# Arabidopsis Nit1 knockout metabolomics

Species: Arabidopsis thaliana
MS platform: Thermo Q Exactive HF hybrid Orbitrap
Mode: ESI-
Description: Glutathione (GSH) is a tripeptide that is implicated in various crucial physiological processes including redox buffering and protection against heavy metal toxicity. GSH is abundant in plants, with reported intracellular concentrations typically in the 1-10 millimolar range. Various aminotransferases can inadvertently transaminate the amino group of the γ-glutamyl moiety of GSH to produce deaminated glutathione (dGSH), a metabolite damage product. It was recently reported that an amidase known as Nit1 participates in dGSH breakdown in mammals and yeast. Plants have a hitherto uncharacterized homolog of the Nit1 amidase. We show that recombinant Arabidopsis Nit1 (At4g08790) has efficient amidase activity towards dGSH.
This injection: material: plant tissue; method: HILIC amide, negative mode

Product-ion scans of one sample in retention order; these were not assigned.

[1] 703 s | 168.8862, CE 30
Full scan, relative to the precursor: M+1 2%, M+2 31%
122.8931 : 100, 61.9871 : 10

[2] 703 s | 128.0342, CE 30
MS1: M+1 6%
128.0343 : 100, 85.2391 : 2, 107.0131 : 2, 67.8103 : 2, 61.7800 : 2, 70.5552 : 2

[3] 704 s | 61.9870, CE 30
61.9870 : 100

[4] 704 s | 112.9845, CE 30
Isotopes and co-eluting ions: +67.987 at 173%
60.8199 : 100, 59.5441 : 87, 62.8479 : 76

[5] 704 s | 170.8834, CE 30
124.8902 : 100, 61.9871 : 10

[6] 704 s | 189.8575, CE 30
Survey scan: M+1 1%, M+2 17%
143.8642 : 100, 161.8750 : 47, 61.9871 : 17, 189.8576 : 15

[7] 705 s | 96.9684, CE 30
78.9578 : 100, 96.9686 : 14

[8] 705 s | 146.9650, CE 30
61.9870 : 100, 102.9476 : 4

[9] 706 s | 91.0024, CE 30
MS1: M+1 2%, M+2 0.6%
51.1248 : 100

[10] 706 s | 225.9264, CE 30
61.9870 : 100, 225.9265 : 64

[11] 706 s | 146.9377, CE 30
61.9870 : 100, 102.9477 : 5

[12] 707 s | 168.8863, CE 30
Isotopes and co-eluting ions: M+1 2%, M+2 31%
122.8931 : 100, 61.9870 : 10

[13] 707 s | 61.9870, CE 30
61.9870 : 100

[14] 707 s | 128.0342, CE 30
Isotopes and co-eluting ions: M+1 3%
128.0342 : 100, 82.0287 : 3, 80.7741 : 2, 120.5375 : 2, 109.1778 : 2, 77.0976 : 2
67.6617 : 2

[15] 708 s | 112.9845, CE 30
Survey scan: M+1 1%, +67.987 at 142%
84.4987 : 100, 96.5880 : 83

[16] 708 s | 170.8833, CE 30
124.8901 : 100, 61.9871 : 9

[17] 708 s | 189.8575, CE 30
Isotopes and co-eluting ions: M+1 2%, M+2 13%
143.8642 : 100, 161.8749 : 48, 61.9871 : 17, 189.8575 : 13

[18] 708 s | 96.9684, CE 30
78.9578 : 100, 96.9684 : 16

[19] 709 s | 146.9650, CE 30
61.9870 : 100, 102.9481 : 6

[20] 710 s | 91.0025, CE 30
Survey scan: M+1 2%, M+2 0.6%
70.9091 : 100, 60.4963 : 90

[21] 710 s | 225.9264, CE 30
61.9870 : 100, 225.9265 : 63

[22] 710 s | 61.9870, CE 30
61.9870 : 100

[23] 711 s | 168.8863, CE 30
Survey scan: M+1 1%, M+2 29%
122.8931 : 100, 61.9870 : 9

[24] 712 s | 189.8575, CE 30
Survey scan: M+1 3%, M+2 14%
143.8642 : 100, 161.8750 : 45, 61.9870 : 16, 189.8574 : 14

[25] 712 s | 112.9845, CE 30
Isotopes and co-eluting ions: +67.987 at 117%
68.9944 : 100, 105.3588 : 82, 75.3913 : 76

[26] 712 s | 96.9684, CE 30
78.9578 : 100, 96.9683 : 15

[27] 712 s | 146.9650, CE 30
61.9870 : 100

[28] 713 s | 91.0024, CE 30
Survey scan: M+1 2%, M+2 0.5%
66.2006 : 100, 71.6738 : 79, 58.7514 : 78, 66.8245 : 74, 75.0090 : 72

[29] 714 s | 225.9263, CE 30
61.9870 : 100, 225.9264 : 64

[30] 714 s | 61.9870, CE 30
61.9870 : 100

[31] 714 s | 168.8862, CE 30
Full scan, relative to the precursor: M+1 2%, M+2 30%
122.8931 : 100, 61.9871 : 10

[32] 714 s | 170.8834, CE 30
124.8901 : 100, 61.9871 : 9

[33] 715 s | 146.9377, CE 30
61.9870 : 100

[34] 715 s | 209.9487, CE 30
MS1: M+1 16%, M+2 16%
61.9870 : 100, 209.9487 : 75

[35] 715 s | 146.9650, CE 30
61.9870 : 100, 102.9475 : 5

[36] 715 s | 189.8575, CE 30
143.8642 : 100, 161.8750 : 51, 61.9871 : 18, 189.8576 : 16

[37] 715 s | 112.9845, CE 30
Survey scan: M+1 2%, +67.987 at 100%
68.9945 : 100, 74.6240 : 77, 97.9656 : 77, 58.3599 : 73, 76.8452 : 69, 60.6888 : 63
57.4557 : 62

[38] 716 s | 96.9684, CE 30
78.9578 : 100, 96.9682 : 15

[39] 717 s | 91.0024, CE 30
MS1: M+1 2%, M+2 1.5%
58.5957 : 100, 63.6270 : 97, 66.6150 : 95, 77.7729 : 84, 60.7446 : 80

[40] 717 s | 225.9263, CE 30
61.9870 : 100, 225.9265 : 63

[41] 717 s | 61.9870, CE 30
61.9870 : 100

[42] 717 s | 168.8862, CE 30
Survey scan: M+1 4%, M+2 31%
122.8931 : 100, 61.9870 : 10

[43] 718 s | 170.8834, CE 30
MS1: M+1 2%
124.8901 : 100, 61.9870 : 10

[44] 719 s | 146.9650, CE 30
61.9870 : 100, 102.9475 : 3

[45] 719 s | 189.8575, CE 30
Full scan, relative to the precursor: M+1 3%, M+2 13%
143.8642 : 100, 161.8750 : 47, 61.9870 : 15, 189.8576 : 15

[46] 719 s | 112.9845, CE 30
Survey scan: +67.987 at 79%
68.9945 : 100, 53.3946 : 77

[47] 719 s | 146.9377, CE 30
61.9870 : 100

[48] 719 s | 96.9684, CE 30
78.9578 : 100, 96.9685 : 13

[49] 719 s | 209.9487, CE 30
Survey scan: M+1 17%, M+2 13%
61.9870 : 100, 209.9488 : 83

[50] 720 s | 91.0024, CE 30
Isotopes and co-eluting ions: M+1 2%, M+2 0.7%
54.0303 : 100, 61.5306 : 91, 69.8292 : 82

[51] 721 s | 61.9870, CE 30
61.9870 : 100

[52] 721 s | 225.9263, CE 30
61.9870 : 100, 225.9265 : 62

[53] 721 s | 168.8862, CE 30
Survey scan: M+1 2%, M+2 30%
122.8931 : 100, 61.9870 : 9

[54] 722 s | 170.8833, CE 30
124.8902 : 100, 61.9870 : 11

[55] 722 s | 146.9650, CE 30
61.9871 : 100

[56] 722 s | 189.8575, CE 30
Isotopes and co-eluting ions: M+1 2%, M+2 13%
143.8642 : 100, 161.8749 : 47, 61.9870 : 16, 189.8575 : 15

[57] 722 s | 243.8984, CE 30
61.9870 : 100, 197.9064 : 50, 243.8995 : 42, 215.9201 : 15, 103.9191 : 13, 151.9167 : 8
149.9123 : 6, 105.9241 : 5, 213.9163 : 5

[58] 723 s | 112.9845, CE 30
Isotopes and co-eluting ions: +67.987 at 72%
95.2554 : 100, 97.1931 : 95, 79.6289 : 95, 65.6251 : 90, 55.3035 : 90, 59.1892 : 84

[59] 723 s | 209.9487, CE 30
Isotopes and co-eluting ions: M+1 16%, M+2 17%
61.9871 : 100, 209.9488 : 69

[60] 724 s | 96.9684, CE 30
78.9578 : 100, 96.9685 : 15

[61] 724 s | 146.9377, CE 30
61.9870 : 100

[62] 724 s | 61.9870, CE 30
61.9870 : 100

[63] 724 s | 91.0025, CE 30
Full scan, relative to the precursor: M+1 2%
52.7629 : 100, 65.7405 : 97, 63.9190 : 92

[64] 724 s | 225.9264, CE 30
61.9871 : 100, 225.9265 : 63

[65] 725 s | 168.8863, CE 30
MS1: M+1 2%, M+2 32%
122.8931 : 100, 61.9871 : 10

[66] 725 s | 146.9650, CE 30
61.9870 : 100

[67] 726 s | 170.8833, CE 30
124.8901 : 100, 61.9871 : 9

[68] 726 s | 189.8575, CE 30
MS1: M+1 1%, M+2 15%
143.8642 : 100, 161.8749 : 48, 61.9870 : 15, 189.8575 : 15

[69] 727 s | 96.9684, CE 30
78.9578 : 100, 96.9684 : 16

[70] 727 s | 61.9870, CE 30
61.9870 : 100

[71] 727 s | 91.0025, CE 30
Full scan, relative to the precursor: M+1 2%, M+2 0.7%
51.7738 : 100

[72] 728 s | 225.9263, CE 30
61.9871 : 100, 225.9265 : 58

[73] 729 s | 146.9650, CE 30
61.9871 : 100

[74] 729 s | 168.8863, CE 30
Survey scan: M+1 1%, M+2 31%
122.8931 : 100, 61.9871 : 9

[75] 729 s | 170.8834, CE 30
124.8901 : 100, 61.9871 : 10

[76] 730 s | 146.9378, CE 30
61.9871 : 100

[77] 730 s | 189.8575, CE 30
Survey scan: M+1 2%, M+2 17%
143.8642 : 100, 161.8749 : 47, 189.8577 : 15, 61.9871 : 15

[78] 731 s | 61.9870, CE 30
61.9870 : 100

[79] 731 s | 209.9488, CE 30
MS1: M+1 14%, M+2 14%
61.9870 : 100, 209.9488 : 72

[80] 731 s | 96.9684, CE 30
78.9578 : 100, 96.9683 : 10

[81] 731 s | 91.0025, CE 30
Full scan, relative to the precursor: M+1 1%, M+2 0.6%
52.6660 : 100, 61.1782 : 97, 79.3497 : 95, 57.9456 : 84

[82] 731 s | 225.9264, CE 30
61.9871 : 100, 225.9265 : 65

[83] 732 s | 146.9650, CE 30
61.9870 : 100

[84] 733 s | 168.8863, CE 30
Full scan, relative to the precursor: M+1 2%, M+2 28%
122.8931 : 100, 61.9871 : 9

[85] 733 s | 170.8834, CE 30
124.8901 : 100, 61.9871 : 8

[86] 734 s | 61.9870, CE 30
61.9870 : 100

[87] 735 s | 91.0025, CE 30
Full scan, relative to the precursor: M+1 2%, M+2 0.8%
91.4051 : 100, 91.0290 : 94

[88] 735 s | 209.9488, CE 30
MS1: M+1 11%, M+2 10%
61.9870 : 100, 209.9488 : 79

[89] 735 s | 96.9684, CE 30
78.9578 : 100, 96.9682 : 12

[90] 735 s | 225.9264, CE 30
61.9870 : 100, 225.9265 : 64

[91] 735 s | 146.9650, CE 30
61.9870 : 100
